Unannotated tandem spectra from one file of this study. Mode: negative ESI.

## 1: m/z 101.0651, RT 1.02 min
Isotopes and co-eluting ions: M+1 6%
Peak m/z: 57.993 84.956
RelativeIntensity: 10000 5000

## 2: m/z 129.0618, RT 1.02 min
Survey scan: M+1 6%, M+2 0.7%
Peak m/z: 41.004 43.018 51.019 67.017 69.034 83.051 101.062
RelativeIntensity: 901 601 300 1503 10000 5195 901

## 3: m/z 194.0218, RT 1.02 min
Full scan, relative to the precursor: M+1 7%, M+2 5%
Peak m/z: 42.000 79.956 80.964 86.026 106.980 121.993 124.008
RelativeIntensity: 1309 9028 4507 1211 2139 529 10000

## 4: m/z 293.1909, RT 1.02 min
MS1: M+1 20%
Peak m/z: 78.919 80.964 91.051 94.982 96.964 119.974 122.979 129.052 139.050 209.152
RelativeIntensity: 10000 1997 4009 1332 2664 1332 1997 1997 1997 1332

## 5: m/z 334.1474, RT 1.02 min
Peak m/z: 59.013 78.918 79.957 80.967 106.983 119.976 122.981 124.008 129.055 316.156
RelativeIntensity: 1787 1787 1787 3574 1787 2681 1787 10000 1787 4468

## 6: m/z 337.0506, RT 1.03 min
Peak m/z: 78.920 80.914 96.960 119.971 124.005 125.034 129.054 194.013 210.996 319.217
RelativeIntensity: 1866 1245 10000 3110 2489 3110 1866 1866 5972 3467

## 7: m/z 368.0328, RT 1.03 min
Peak m/z: 42.001 78.914 79.960 80.915 96.960 119.976 122.975 124.011 200.021 260.067
RelativeIntensity: 3374 10000 5059 5059 3374 6748 5059 5059 3374 5059

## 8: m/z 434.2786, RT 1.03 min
Peak m/z: 78.916 80.916 119.976 122.979 124.008 129.054 150.025 154.017 160.844 196.027
RelativeIntensity: 10000 6196 914 609 609 609 609 1523 5581 609

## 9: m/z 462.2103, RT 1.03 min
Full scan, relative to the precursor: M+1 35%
Peak m/z: 78.921 80.914 119.976 122.976 129.052 130.062 194.009 269.248 418.171 434.252
RelativeIntensity: 764 764 764 1146 10000 764 1146 764 764 1910

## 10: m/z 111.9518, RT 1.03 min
Peak m/z: 79.957
RelativeIntensity: 10000

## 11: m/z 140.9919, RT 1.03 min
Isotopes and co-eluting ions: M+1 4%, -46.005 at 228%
Peak m/z: 78.918 79.956 94.979 122.976
RelativeIntensity: 5410 10000 1887 1453

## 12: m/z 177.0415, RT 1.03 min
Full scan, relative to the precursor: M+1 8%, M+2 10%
Peak m/z: 41.998 79.957 80.913 106.981 150.023
RelativeIntensity: 381 10000 828 459 1205

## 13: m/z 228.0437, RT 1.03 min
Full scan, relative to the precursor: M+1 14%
Peak m/z: 42.000 59.015 78.919 79.960 80.963 94.980 106.978 120.044 148.040 164.070
RelativeIntensity: 900 450 674 10000 6982 674 4705 2130 1504 674

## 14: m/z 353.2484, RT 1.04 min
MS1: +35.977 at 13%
Peak m/z: 78.920 80.916 122.973 153.093 197.112 199.134 277.174 279.204 295.192 335.221
RelativeIntensity: 830 1245 1245 1660 1245 9092 7637 2075 10000 1245

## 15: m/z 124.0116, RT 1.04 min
Peak m/z: 61.989 79.957 80.958
RelativeIntensity: 916 10000 3311

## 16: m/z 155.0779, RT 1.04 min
Peak m/z: 59.015 76.969 78.919 79.959 80.967
RelativeIntensity: 10000 492 369 492 1274

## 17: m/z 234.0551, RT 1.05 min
Peak m/z: 42.000 78.918 79.957 80.963 81.952 93.972 106.980 112.956 119.981 121.995
RelativeIntensity: 981 1963 8877 10000 981 981 981 981 981 981

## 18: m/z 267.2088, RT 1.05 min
Peak m/z: 44.999 79.956 80.920 94.984 96.959 120.977 122.976 129.052 158.063 159.060
RelativeIntensity: 504 1261 757 757 504 1009 10000 1466 504 504

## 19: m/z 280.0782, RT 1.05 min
Peak m/z: 61.984 78.916 79.955 80.963 99.012 106.981 119.981 157.054 172.077 265.038
RelativeIntensity: 984 656 5514 2741 656 5288 656 656 10000 1640

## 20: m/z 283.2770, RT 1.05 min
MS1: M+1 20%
Peak m/z: 41.998 59.014 78.919 79.959 80.964 85.026 91.053 96.963 172.069 280.066
RelativeIntensity: 4001 4001 4001 10000 5999 4001 4001 4001 5999 5999

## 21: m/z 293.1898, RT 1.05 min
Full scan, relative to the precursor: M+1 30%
Peak m/z: 78.921 79.959 91.055 96.963 122.976 139.049 163.042 221.150 275.161 283.259
RelativeIntensity: 1799 1080 1080 1799 10000 1799 1080 1439 1799 1439

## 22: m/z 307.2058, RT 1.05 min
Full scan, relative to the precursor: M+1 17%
Peak m/z: 78.920 79.957 80.916 91.050 99.005 107.045 119.978 129.059 136.880 137.092
RelativeIntensity: 2026 1013 10000 1013 1013 1013 1013 2026 1013 1013

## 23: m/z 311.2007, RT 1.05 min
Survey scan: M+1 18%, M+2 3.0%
Peak m/z: 249.186 267.193 275.165 293.174
RelativeIntensity: 632 10000 645 2800

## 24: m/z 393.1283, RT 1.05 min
Peak m/z: 80.916 229.016 248.975 249.183 267.191 275.165 293.169 311.169 393.131
RelativeIntensity: 6108 568 426 710 10000 710 2230 1804 426

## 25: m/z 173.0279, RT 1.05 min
Peak m/z: 42.000 46.998 97.004 97.987 112.998 136.939 154.952
RelativeIntensity: 10000 1185 847 423 1058 635 423

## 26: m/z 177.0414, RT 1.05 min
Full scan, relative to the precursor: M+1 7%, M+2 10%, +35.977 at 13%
Peak m/z: 79.959 80.964 150.023
RelativeIntensity: 10000 707 1536

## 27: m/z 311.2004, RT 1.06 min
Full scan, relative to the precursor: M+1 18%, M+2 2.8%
Peak m/z: 249.183 267.195 275.163 293.172
RelativeIntensity: 550 10000 737 1963

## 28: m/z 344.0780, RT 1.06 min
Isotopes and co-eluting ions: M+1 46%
Peak m/z: 42.000 58.028 79.959 80.968 91.059 106.975 122.973 124.010 129.054 242.050
RelativeIntensity: 4001 4001 6003 6003 4001 6003 4001 6003 8001 10000

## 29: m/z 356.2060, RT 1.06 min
Peak m/z: 46.998 119.976 122.976 124.007 129.054 130.060 194.007 236.202 264.197 344.055
RelativeIntensity: 4375 3281 4375 3281 3281 5469 3281 3281 10000 4375

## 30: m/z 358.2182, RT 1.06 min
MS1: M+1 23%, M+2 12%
Peak m/z: 41.999 58.029 80.967 91.051 96.960 124.010 129.055 182.154 286.212 314.210
RelativeIntensity: 3447 3933 1393 2321 1857 1393 1393 1393 10000 1393

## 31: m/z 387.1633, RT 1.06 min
Peak m/z: 78.921 79.956 80.967 96.961 99.009 122.975 124.008 129.052 289.179 387.166
RelativeIntensity: 1559 2338 3118 1559 1559 1559 1559 2338 10000 3877

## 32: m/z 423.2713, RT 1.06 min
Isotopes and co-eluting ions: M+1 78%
Peak m/z: 61.989 78.918 80.920 119.981 122.975 129.057 167.014 185.026 255.229 343.132
RelativeIntensity: 664 664 664 664 996 1328 996 664 10000 664

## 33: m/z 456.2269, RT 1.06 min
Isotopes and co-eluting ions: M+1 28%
Peak m/z: 79.957 80.918 94.982 99.012 119.974 122.975 124.007 129.054 255.236 423.131
RelativeIntensity: 1169 780 780 780 1169 10000 1169 780 1559 780

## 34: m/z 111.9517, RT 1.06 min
Peak m/z: 79.959
RelativeIntensity: 10000

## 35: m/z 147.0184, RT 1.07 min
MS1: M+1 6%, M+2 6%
Peak m/z: 46.997
RelativeIntensity: 10000

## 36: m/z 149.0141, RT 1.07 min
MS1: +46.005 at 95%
Peak m/z: 46.997 48.993
RelativeIntensity: 2537 10000

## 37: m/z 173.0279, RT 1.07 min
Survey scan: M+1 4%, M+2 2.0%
Peak m/z: 41.999 97.001 113.000
RelativeIntensity: 10000 345 1487

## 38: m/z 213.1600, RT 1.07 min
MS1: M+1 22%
Peak m/z: 41.998 73.030 79.961 80.967 81.951 82.959 85.032 96.960 113.000 129.052
RelativeIntensity: 993 497 993 2482 497 993 993 10000 1489 1489

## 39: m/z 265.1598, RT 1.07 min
Peak m/z: 41.999 59.014 61.988 79.959 80.963 94.923 95.950 96.960 124.007 242.046
RelativeIntensity: 10000 779 779 2208 779 519 519 4756 7837 1039

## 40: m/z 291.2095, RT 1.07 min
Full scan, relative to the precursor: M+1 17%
Peak m/z: 46.994 78.915 79.959 80.963 96.956 99.010 110.027 129.054 135.033 169.063
RelativeIntensity: 1877 1252 1252 1252 1252 4829 1877 10000 1877 1877

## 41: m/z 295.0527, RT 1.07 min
Peak m/z: 46.996 79.956 80.966 99.009 106.978 124.007 147.011 149.986
RelativeIntensity: 1160 742 579 5063 343 10000 432 759

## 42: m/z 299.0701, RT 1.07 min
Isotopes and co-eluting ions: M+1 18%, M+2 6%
Peak m/z: 41.998 46.996 79.957 80.914 99.006 122.976 124.007 129.059 147.011 295.035
RelativeIntensity: 366 1259 915 549 10000 549 915 4182 1359 732

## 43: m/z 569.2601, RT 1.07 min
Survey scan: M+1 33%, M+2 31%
Peak m/z: 78.919 99.013 116.928 119.976 122.975 129.052 140.976 449.274 489.263 533.252
RelativeIntensity: 781 781 1561 781 3123 2343 781 1561 3904 10000

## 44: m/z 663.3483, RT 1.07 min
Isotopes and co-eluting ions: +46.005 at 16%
Peak m/z: 129.056 533.265
RelativeIntensity: 10000 581

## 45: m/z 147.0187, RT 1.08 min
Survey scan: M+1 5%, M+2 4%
Peak m/z: 46.997
RelativeIntensity: 10000

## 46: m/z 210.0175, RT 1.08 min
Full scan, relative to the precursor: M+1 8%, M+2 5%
Peak m/z: 41.998 46.996 61.988 79.957 80.966 106.980 108.994 149.980
RelativeIntensity: 4478 2167 524 10000 4431 2380 508 2487

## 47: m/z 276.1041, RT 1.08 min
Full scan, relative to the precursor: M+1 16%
Peak m/z: 42.000 61.989 79.956 80.962 106.980 124.005 150.020 168.107 233.036
RelativeIntensity: 508 908 2085 1213 541 10000 458 2004 826

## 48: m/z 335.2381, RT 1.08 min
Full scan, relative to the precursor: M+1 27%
Peak m/z: 59.014 61.989 69.034 79.960 80.968 91.055 99.015 124.013 129.054 168.103
RelativeIntensity: 7500 5000 10000 5000 5000 7500 5000 7500 7500 7500

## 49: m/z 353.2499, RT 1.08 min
Peak m/z: 96.961 99.013 122.975 153.091 199.134 277.185 279.197 295.184 307.232 317.204
RelativeIntensity: 603 904 1205 1506 10000 3608 1506 4504 904 904

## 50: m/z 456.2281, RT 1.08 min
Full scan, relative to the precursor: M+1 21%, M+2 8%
Peak m/z: 78.961 79.956 80.915 119.970 122.978 124.005 129.054 199.136 277.176 295.199
RelativeIntensity: 1663 2495 1663 1663 10000 3326 1663 1663 1663 1663

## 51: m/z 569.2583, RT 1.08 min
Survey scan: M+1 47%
Peak m/z: 61.989 96.952 119.974 122.976 129.056 147.004 456.205 474.251 489.260 533.271
RelativeIntensity: 975 487 1461 975 975 975 10000 975 4675 5894

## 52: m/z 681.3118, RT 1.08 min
Peak m/z: 99.006 122.975 147.009 483.217 511.203 513.226 543.232 587.228
RelativeIntensity: 5820 357 10000 1092 4197 357 535 535

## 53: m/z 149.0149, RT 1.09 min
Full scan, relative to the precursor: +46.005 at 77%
Peak m/z: 46.996 48.994
RelativeIntensity: 1680 10000

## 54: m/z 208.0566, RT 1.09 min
Peak m/z: 41.998 48.990 64.972 79.956 80.966 94.983 96.042 112.050 122.973 124.008
RelativeIntensity: 6758 854 854 10000 1281 2134 854 1708 4460 1281

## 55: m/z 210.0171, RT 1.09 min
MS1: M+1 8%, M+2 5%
Peak m/z: 41.999 61.989 78.985 79.956 80.966 94.980 106.978 149.987
RelativeIntensity: 7759 1470 396 10000 4944 396 4236 5083

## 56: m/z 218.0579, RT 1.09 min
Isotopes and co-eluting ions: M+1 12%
Peak m/z: 78.918 79.955 80.966 106.980 110.058 119.976 129.055 133.990 150.023 162.023
RelativeIntensity: 999 10000 9238 3638 5317 999 4519 999 999 1498

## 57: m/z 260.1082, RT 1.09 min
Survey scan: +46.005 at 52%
Peak m/z: 61.988 79.959 80.964 99.008 100.013 106.978 108.046 124.005 216.033 217.040
RelativeIntensity: 1968 5713 4917 3936 1968 3936 3936 1968 4917 10000

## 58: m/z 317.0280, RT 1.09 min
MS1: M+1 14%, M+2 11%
Peak m/z: 46.996 61.984 96.960 99.008 116.979 122.976 147.009 155.074 161.131 163.040
RelativeIntensity: 889 397 397 10000 529 397 1327 397 529 397

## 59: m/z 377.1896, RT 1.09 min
Peak m/z: 78.956 152.995 165.016 171.009 177.021 231.028 258.020 259.021 275.023 315.155
RelativeIntensity: 2524 10000 1914 1532 1532 1532 1532 1532 1532 1914

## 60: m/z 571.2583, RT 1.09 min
Peak m/z: 96.959 119.973 122.979 124.008 173.020 460.199 489.260 491.288 533.248 535.259
RelativeIntensity: 1138 1138 2277 2277 3416 2277 5693 2277 10000 2277

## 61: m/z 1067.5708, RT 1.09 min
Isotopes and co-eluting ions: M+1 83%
Peak m/z: 489.266 533.255 534.258
RelativeIntensity: 420 10000 336

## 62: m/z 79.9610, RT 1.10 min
Peak m/z: 79.722 79.957
RelativeIntensity: 386 10000

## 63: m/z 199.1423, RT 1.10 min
Peak m/z: 41.001 41.998 55.017 67.020 69.035 79.962 94.975 95.951 127.074 138.971
RelativeIntensity: 778 1555 778 778 10000 1555 1555 3110 1555 2333

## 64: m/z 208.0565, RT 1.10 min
Peak m/z: 41.999 69.036 79.957 80.962 94.979 96.049 112.050 122.976 124.008 164.057
RelativeIntensity: 10000 853 6313 853 3613 2133 6416 9097 853 1279

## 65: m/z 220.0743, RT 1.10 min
Peak m/z: 41.998 46.995 79.960 80.964 99.008 100.935 106.983 124.008 148.049 205.119
RelativeIntensity: 1284 7158 10000 3914 9204 1926 1926 3210 1926 4771

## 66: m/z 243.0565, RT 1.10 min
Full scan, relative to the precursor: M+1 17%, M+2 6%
Peak m/z: 79.956 80.964 96.960 99.008 106.980 117.046 124.007 125.010 135.056 179.081
RelativeIntensity: 10000 8389 690 2578 4028 2871 8379 1105 1862 694

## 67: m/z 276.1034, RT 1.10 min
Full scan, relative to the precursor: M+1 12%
Peak m/z: 42.000 61.988 79.957 80.964 124.007 168.105 218.010 233.036
RelativeIntensity: 404 560 2710 1830 10000 2172 397 1074

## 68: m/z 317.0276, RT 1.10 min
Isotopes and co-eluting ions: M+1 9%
Peak m/z: 46.997 71.015 99.008 111.082 116.983 124.008 127.079 147.008 163.037 168.101
RelativeIntensity: 426 426 10000 426 426 710 568 1782 568 568

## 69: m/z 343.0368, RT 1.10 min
Peak m/z: 41.998 97.007 99.008 112.998 119.976 130.015 134.978 140.994 163.063 173.018
RelativeIntensity: 2573 1046 1394 3875 1046 1046 1046 1046 1394 10000

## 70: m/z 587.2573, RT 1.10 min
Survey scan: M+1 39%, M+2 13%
Peak m/z: 483.211 511.206 543.244
RelativeIntensity: 2223 10000 1343

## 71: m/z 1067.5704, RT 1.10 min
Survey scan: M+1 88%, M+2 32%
Peak m/z: 511.210 533.255
RelativeIntensity: 1437 10000

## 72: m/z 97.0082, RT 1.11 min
Peak m/z: 78.969 79.958 81.952
RelativeIntensity: 355 10000 361

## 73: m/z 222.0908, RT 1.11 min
Peak m/z: 59.016 61.989 79.957 80.963 99.013 106.980 114.099 124.010 156.108
RelativeIntensity: 745 373 10000 1309 373 3921 373 559 373

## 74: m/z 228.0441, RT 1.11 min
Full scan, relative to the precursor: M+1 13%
Peak m/z: 42.003 61.990 79.956 80.966 94.984 106.981 120.045 148.045 162.056 164.072
RelativeIntensity: 566 378 10000 3228 378 6558 1119 756 566 566

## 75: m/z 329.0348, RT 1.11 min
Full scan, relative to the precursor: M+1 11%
Peak m/z: 79.957 80.963 92.023 96.959 99.009 122.973 135.028 236.107 249.063 283.259
RelativeIntensity: 347 347 886 2659 806 578 10000 462 462 462

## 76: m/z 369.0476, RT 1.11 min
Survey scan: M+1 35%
Peak m/z: 41.998 59.013 61.990 79.957 80.966 112.998 124.002 130.020 173.018 206.135
RelativeIntensity: 1624 812 812 1218 812 5654 1218 1218 10000 1218

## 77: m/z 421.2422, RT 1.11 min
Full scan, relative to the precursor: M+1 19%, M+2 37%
Peak m/z: 61.989 80.964 99.012 119.973 122.976 200.142 247.021 253.221 257.010 385.246
RelativeIntensity: 4000 6000 4000 4000 4000 10000 6000 6000 6000 10000

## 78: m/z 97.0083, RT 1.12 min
Peak m/z: 78.968 79.960
RelativeIntensity: 381 10000

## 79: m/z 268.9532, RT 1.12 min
Peak m/z: 59.011 64.970 78.918 79.957 80.920 94.982 96.963 99.009 122.974 124.979
RelativeIntensity: 394 394 394 2120 394 1440 591 394 10000 394

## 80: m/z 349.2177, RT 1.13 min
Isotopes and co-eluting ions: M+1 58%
Peak m/z: 59.013 69.033 80.961 83.049 95.047 122.973 135.032 267.191 311.186 331.137
RelativeIntensity: 7998 3999 7998 6001 6001 10000 7998 7998 6001 6001

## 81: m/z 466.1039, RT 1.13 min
Peak m/z: 61.989 78.923 96.960 99.007 119.977 122.970 124.007 147.011 149.076 240.997
RelativeIntensity: 452 1357 2260 1808 452 1357 904 904 452 10000

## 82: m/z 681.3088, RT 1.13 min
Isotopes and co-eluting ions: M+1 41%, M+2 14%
Peak m/z: 99.006 147.011
RelativeIntensity: 6333 10000

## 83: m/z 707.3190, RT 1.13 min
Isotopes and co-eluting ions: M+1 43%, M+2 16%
Peak m/z: 147.011 173.022 533.248
RelativeIntensity: 584 10000 471

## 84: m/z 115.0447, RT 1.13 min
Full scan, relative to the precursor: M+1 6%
Peak m/z: 41.006 41.999 43.021 44.999 53.006 65.964 71.010 75.013 81.961 97.935
RelativeIntensity: 1887 809 809 809 809 809 944 809 944 10000

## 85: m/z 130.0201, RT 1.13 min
Peak m/z: 42.001 44.014 68.019 84.001 88.039 97.925
RelativeIntensity: 10000 2142 2142 2142 2142 2500

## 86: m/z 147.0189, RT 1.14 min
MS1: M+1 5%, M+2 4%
Peak m/z: 46.997
RelativeIntensity: 10000

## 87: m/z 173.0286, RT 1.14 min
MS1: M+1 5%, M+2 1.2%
Peak m/z: 42.000 112.998
RelativeIntensity: 10000 1311

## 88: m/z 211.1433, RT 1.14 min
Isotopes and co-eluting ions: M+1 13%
Peak m/z: 41.999 59.014 61.992 79.953 80.968 93.032 97.003 97.989 113.000 114.006
RelativeIntensity: 5498 1553 1165 1553 2487 1165 1941 1941 10000 1165

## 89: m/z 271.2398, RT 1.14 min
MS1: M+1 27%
Peak m/z: 42.000 45.000 79.957 80.963 96.963 112.997 122.976 124.010 153.091 225.223
RelativeIntensity: 2000 2000 6002 6002 6002 6002 4000 10000 4000 6002

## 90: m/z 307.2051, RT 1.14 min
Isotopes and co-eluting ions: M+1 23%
Peak m/z: 57.032 59.011 61.987 80.967 96.957 99.010 106.980 124.005 183.100 289.160
RelativeIntensity: 6665 6665 6665 10000 6665 10000 6665 6665 6665 6665

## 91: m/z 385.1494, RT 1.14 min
Peak m/z: 42.000 61.989 84.010 96.959 169.099 173.022 183.115 189.129 200.137 287.156
RelativeIntensity: 1414 1414 1414 3828 2852 3660 1414 1414 10000 5063

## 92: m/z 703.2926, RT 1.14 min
Peak m/z: 99.010 122.976 147.016 200.133 533.255 555.239 659.272
RelativeIntensity: 799 533 799 533 799 10000 533

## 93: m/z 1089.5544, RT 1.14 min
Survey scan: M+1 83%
Peak m/z: 555.229 556.239
RelativeIntensity: 10000 455

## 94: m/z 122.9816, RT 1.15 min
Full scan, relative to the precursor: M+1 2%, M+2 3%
Peak m/z: 79.958
RelativeIntensity: 10000

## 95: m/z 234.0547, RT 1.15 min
Peak m/z: 79.956 80.966 94.031 94.979
RelativeIntensity: 10000 853 352 352

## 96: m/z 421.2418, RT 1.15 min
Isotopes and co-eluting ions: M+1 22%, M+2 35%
Peak m/z: 61.987 79.960 80.966 99.012 122.971 169.096 200.137 309.233 385.243 421.243
RelativeIntensity: 833 833 1249 833 833 2993 5850 1665 10000 1249

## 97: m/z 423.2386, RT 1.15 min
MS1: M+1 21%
Peak m/z: 80.968 96.961 99.012 122.973 124.011 147.009 200.141 255.240 379.169 385.243
RelativeIntensity: 3784 2522 3784 6309 2522 2522 8950 3784 8228 10000

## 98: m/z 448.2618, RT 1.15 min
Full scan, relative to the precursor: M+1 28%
Peak m/z: 61.989 255.227
RelativeIntensity: 10000 453

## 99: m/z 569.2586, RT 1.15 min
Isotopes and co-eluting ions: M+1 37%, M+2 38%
Peak m/z: 61.990 99.005 122.974 147.014 302.220 474.242 489.253 533.248 569.264
RelativeIntensity: 334 502 669 334 334 1373 3774 10000 836

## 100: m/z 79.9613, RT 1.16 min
Peak m/z: 61.989 63.776 63.964 79.958
RelativeIntensity: 370 370 1294 10000

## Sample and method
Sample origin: Haliotis discus hannai
Mass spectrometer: ABI Sciex 5600 TripleTOF
Acclimation: 30 °C for 62 days
Treatment: 31 °C acute heat for 3 hours
Method: negative ion mode, HILIC
Material: hepatopancreas
Sample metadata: chromatography: HILIC; Acquity UPLC BEH Amide (100 x 2.1mm, 1.7µm); heat exposure: group H exposure to 31°C for 3hours
Study: Metabolomics Adaptation of Juvenile Pacific Abalone Haliotis discus hannai to Heat Stress
